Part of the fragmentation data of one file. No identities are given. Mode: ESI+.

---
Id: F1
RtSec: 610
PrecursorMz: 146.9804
data:
- [146.9804, 117]
- [123.9644, 999]
- [64.9274, 177]

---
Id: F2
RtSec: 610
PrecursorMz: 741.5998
data:
- [741.5994, 999]
- [487.3771, 45]

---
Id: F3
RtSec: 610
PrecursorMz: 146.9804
data:
- [146.9805, 114]
- [123.9645, 999]
- [64.9274, 175]

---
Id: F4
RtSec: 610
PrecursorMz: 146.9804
data:
- [146.9804, 120]
- [123.9645, 999]
- [64.9274, 175]

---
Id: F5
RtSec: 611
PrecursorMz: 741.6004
data:
- [741.6004, 999]

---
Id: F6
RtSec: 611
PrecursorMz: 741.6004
data:
- [741.6008, 999]
- [487.3775, 38]

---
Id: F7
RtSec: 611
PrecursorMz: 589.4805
data:
- [589.4805, 999]
- [333.2393, 5]

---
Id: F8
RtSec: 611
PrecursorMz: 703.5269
data:
- [703.5288, 999]
- [685.5175, 22]
- [449.3021, 83]
- [402.2740, 28]
- [313.2134, 21]

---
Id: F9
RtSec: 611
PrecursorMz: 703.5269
data:
- [703.5298, 999]
- [449.3025, 51]

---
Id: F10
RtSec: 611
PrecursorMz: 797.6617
data:
- [797.6605, 999]
- [543.4380, 31]

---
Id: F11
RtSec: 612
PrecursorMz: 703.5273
data:
- [703.5280, 161]
- [591.4869, 85]
- [590.4837, 384]
- [589.4806, 999]

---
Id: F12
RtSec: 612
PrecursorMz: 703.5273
data:
- [703.5303, 999]
- [685.5172, 19]
- [449.3024, 55]
- [402.2740, 28]
